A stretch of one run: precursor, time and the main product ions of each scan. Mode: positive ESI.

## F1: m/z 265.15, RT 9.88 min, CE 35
264.88 100

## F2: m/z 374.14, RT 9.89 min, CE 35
176.70 14
179.79 5
194.76 100
211.63 6
338.54 6
356.51 11
373.80 14

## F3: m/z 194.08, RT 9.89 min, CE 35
165.80 4
193.78 100

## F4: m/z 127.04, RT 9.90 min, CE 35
126.68 100

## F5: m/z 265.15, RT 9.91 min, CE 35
264.80 100

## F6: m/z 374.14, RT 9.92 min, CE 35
176.80 15
179.81 6
194.71 100
211.71 5
338.28 3
338.88 4
355.77 3
356.48 8
373.75 17

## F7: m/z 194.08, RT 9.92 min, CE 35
165.84 4
193.78 100

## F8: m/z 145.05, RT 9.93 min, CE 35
126.67 2
144.72 100

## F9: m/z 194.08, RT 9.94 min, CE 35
165.76 4
193.79 100

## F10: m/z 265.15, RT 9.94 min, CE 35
246.87 1
264.84 100

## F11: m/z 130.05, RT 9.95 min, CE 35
111.85 1
129.71 100

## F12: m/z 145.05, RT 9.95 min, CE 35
126.64 1
144.85 100

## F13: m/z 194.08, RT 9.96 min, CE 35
165.89 3
193.81 100

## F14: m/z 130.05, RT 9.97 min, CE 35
129.75 100

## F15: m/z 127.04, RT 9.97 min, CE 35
95.95 1
126.67 100

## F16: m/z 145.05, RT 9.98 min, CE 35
126.69 1
144.70 100

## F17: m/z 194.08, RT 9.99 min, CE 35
165.89 4
193.79 100

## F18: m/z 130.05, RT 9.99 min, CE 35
88.88 1
101.91 1
112.89 1
121.13 1
129.76 100

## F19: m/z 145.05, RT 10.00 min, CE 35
126.73 1
144.76 100

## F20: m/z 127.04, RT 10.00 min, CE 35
126.73 100

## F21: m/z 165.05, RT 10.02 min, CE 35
102.88 1
108.93 1
117.92 1
144.87 1
146.81 1
164.73 100

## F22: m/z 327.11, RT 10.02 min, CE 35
164.70 100
308.88 8
326.79 29

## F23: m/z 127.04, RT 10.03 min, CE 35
126.84 100

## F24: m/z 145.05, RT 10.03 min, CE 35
116.85 1
126.71 1
144.68 100

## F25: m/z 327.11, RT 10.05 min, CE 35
146.76 2
164.77 100
308.72 10
326.75 25

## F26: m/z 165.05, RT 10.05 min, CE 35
129.02 1
164.73 100

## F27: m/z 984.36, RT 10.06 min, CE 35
285.94 8
302.76 2
303.90 22
320.70 17
321.89 100
338.66 62
356.90 2
447.92 2
464.64 6
465.91 4
484.01 9
497.85 6
499.45 2
500.53 41
641.98 4
659.93 8
662.23 2
768.09 3
786.02 3
803.97 15
822.02 49
930.07 2
947.92 6
965.45 17
966.07 91
967.14 3

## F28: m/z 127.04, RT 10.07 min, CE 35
126.66 100

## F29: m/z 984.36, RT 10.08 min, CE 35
285.84 6
302.73 3
303.85 25
320.25 2
321.39 29
322.00 82
337.91 7
338.77 53
448.10 2
464.16 2
464.81 3
465.88 2
483.42 2
484.10 4
497.89 4
499.95 7
500.61 22
660.09 4
785.87 2
803.94 13
821.90 38
929.91 2
948.30 3
965.92 100
966.97 5

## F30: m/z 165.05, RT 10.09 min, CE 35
94.86 1
106.85 1
143.82 1
146.81 1
164.77 100

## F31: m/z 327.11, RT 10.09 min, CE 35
164.69 100
308.70 9
326.79 23

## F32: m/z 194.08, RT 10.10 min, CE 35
165.85 4
193.80 100

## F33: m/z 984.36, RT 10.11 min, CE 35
285.98 10
302.71 3
303.90 20
320.91 12
321.90 93
338.65 58
464.59 6
482.88 3
483.95 3
497.80 2
499.97 15
500.65 23
659.91 3
662.60 2
785.89 2
804.08 11
807.99 3
821.93 45
948.08 8
965.95 100
967.13 3

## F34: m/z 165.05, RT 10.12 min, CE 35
120.88 1
146.84 1
164.77 100

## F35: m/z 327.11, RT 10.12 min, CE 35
164.72 100
308.74 10
326.80 23

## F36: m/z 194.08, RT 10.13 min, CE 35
165.84 4
193.79 100

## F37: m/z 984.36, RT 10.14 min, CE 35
285.78 6
302.89 4
304.00 15
320.92 10
321.95 91
338.67 62
464.51 8
465.87 3
484.02 4
497.88 3
499.85 9
500.59 32
623.85 2
642.14 3
659.88 5
786.06 3
803.86 8
822.05 53
948.11 5
965.95 100
967.16 3

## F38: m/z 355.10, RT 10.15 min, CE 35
162.70 100

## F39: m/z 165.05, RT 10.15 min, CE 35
110.91 1
123.11 1
128.83 1
144.85 1
164.75 100

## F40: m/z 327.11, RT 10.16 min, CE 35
164.68 100
308.74 12
326.77 35

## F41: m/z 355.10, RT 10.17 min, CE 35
162.72 100

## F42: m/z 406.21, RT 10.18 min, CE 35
190.83 2
208.81 100
258.89 10
276.76 2
387.95 3
400.30 2
405.88 6

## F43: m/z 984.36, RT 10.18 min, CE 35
285.86 4
302.22 2
303.78 18
320.70 9
321.96 100
338.22 13
338.82 46
356.52 3
447.75 4
464.76 5
482.79 3
483.91 5
497.94 5
498.65 2
499.95 16
500.71 19
641.91 3
659.91 5
786.23 3
803.99 7
808.07 2
821.99 40
930.08 4
948.16 8
965.95 88
967.00 5

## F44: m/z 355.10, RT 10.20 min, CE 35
162.72 100

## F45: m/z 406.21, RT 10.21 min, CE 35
208.78 100
258.79 7
387.96 3
400.15 2
405.89 4

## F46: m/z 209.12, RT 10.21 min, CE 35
130.74 3
190.85 3
208.81 100

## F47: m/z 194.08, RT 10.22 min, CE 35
165.84 4
193.83 100

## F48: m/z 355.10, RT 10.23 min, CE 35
162.73 100

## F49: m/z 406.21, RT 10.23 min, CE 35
208.79 100
258.87 6
387.98 3
405.92 3

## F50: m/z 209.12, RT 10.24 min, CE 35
130.82 3
190.85 3
208.84 100

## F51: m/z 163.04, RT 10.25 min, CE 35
130.86 1
142.12 1
144.81 1
154.94 1
162.69 100

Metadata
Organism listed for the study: Solanum lycopersicum
Mass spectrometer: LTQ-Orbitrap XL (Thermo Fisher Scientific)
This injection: ecotype: Micro-Tom; tissue: fruit; cultivar: Micro-Tom; dev stage: stage 2 fruit; organism: Solanum lycopersicum
Study: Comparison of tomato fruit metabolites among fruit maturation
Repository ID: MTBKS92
